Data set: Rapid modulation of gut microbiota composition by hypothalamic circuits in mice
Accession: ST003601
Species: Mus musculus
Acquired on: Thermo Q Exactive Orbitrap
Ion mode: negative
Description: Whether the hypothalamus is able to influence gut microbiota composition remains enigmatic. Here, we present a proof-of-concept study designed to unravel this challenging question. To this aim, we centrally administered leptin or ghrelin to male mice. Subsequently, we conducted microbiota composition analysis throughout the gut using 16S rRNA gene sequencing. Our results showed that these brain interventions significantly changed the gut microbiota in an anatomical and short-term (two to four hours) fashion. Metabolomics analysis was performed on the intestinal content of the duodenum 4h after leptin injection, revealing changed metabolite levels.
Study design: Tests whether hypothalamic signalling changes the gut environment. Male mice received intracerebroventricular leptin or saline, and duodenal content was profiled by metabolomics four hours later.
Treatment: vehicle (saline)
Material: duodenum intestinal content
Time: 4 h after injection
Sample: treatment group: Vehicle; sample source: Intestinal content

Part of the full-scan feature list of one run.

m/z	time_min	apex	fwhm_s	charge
216.8844	19.35	3.8e4	26	-
127.0527	19.35	3.4e4	16	-
144.0466	19.41	4.3e4	32	-
173.9664	19.41	4.3e4	54	-
172.9867	19.41	3.2e4	22	-
115.0162	19.41	3.0e4	22	-
165.0427	19.46	1.3e5	19	-
197.8085	19.46	1.1e5	13	-
125.0257	19.46	1.0e5	29	-
195.8116	19.46	7.3e4	22	-
146.9246	19.46	4.8e4	227	-
192.0674	19.46	4.1e4	26	-
124.8923	19.51	5.2e4	80	-
467.3016	19.51	3.6e4	77	-
143.0725	19.51	3.4e4	38	-
91.0274	19.57	4.1e5	51	-
186.8984	19.57	2.1e5	80	-
122.8956	19.57	1.3e5	102	-
190.8594	19.57	1.3e5	48	-
215.8809	19.57	9.2e4	77	-
94.0121	19.57	7.2e4	253	-
189.8706	19.57	4.2e4	16	-
185.0135	19.57	4.1e4	26	-
129.0324	19.57	4.1e4	38	-
187.8531	19.62	5.8e4	48	-
157.8844	19.67	5.1e4	93	-
88.9886	19.67	4.2e4	58	-
88.0045	19.67	3.7e4	22	-
185.8461	19.67	3.2e4	38	-
124.9852	19.73	6.7e4	80	-
138.8614	19.73	3.6e4	58	-
90.9929	19.78	1.3e5	125	-
188.8956	19.78	7.4e4	74	-
181.9482	19.78	6.1e4	93	-
238.9320	19.78	3.9e4	125	-
212.8853	19.83	2.0e5	83	-
240.9024	19.83	4.4e4	45	-
217.9921	19.83	4.0e4	29	-
144.0465	19.83	2.9e4	13	-
216.8774	19.89	9.5e5	83	-
68.9958	19.89	2.7e5	16	-
243.8992	19.89	1.9e5	77	-
255.8222	19.89	1.5e5	42	-
168.8880	19.89	1.1e5	96	-
245.8947	19.89	7.1e4	77	-
259.8159	19.89	4.8e4	64	-
114.0208	19.89	3.3e4	35	-
302.9421	19.89	2.7e4	29	-
90.9811	19.94	4.4e5	13	-
257.8193	19.94	1.5e5	64	-
165.0428	19.94	1.4e5	13	-
195.8116	19.94	5.7e4	29	-
112.0417	19.94	4.9e4	29	-
191.8627	19.94	4.4e4	80	-
255.9219	19.94	4.1e4	16	-
188.8588	19.94	4.1e4	19	-
192.0674	19.94	3.7e4	58	-
153.0316	19.94	3.3e4	26	-
191.9305	19.94	3.3e4	32	-
182.8976	19.94	2.9e4	67	-
162.8952	19.94	2.7e4	48	-
231.9438	19.99	1.0e5	96	-
229.0062	19.99	7.0e4	228	-
453.3050	19.99	4.1e4	115	-
226.9099	19.99	3.1e4	29	-
241.8992	20.05	4.5e5	83	-
68.9958	20.05	3.2e5	32	-
90.9960	20.05	1.4e5	19	-
137.0256	20.05	7.2e4	488	-
92.9287	20.05	6.9e4	115	-
275.9058	20.05	6.4e4	131	-
178.9213	20.05	5.5e4	176	-
181.0378	20.05	4.5e4	29	-
91.0974	20.05	4.3e4	22	-
92.0107	20.10	9.9e4	99	-
115.0414	20.10	6.7e4	446	-
135.9221	20.10	4.6e4	86	-
159.0675	20.10	4.2e4	134	-
170.8851	20.10	4.1e4	35	-
131.0476	20.10	3.5e4	16	-
163.9299	20.10	3.3e4	26	-
177.9065	20.10	3.2e4	32	-
291.8992	20.10	2.5e4	19	-
136.9110	20.15	4.1e4	74	-
206.9223	20.15	3.2e4	19	-
91.0282	20.21	3.5e5	22	-
90.9812	20.26	4.6e5	35	-
129.0570	20.26	3.0e5	484	-
213.8840	20.26	1.2e5	13	-
182.9988	20.26	9.8e4	32	-
187.8731	20.26	5.4e4	70	-
83.0256	20.31	1.5e5	209	-
136.0357	20.31	5.7e4	132	-
155.8754	20.31	3.6e4	141	-
170.8718	20.37	1.7e5	565	-
165.0428	20.37	1.3e5	13	-
189.9324	20.37	1.0e5	48	-
186.8650	20.37	8.1e4	29	-
140.0366	20.37	5.8e4	132	-
276.9239	20.37	5.2e4	77	-
